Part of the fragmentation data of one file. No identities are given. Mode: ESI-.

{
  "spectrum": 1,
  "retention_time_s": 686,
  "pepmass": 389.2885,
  "peaks": [[85.087,2],[91.980,3],[93.935,2],[104.022,14],[105.018,100],[133.900,3],[149.064,3],[224.959,3],[283.265,92],[284.268,5],[324.989,3],[355.960,3],[362.822,3],[365.047,3]]
}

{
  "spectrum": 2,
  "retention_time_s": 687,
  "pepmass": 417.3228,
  "peaks": [[78.938,43],[149.188,40],[188.166,47],[200.889,43],[221.004,48],[243.881,44],[257.208,52],[283.265,100],[388.287,72],[402.113,67]]
}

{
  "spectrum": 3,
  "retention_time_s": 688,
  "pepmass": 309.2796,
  "peaks": [[204.989,1],[309.280,100]]
}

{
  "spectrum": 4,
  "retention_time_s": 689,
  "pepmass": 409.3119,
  "peaks": [[130.006,1],[174.199,1],[291.082,1],[409.312,100]]
}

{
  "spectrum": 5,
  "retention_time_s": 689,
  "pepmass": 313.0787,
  "peaks": [[91.023,100],[93.002,6],[119.843,1],[183.012,1],[185.007,1],[222.977,1],[228.810,1],[239.845,1],[241.975,1],[246.111,1],[253.110,30],[260.308,1],[292.984,5],[297.047,6]]
}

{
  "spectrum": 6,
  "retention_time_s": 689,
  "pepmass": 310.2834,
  "peaks": [[183.012,3],[251.114,3],[310.284,100]]
}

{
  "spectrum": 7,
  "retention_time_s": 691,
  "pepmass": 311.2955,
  "peaks": [[183.012,14],[251.114,7],[311.297,100]]
}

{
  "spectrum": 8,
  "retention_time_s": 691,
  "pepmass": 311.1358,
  "peaks": [[183.012,100],[251.114,63]]
}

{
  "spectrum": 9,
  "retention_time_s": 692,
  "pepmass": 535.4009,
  "peaks": [[96.961,100],[105.026,12],[142.105,14],[220.165,13],[285.750,12],[313.241,17],[462.260,14]]
}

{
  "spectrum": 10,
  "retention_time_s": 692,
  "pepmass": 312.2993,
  "peaks": [[79.958,2],[91.023,14],[93.002,4],[119.051,1],[171.008,2],[183.012,100],[184.015,62],[185.008,9],[185.016,2],[185.023,5],[197.028,2],[233.104,4],[312.300,5]]
}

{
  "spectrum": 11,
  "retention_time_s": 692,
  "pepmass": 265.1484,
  "peaks": [[79.958,3],[96.961,100],[265.148,13]]
}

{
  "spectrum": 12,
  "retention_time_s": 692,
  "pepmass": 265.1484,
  "peaks": [[79.958,3],[96.961,100],[265.148,13]]
}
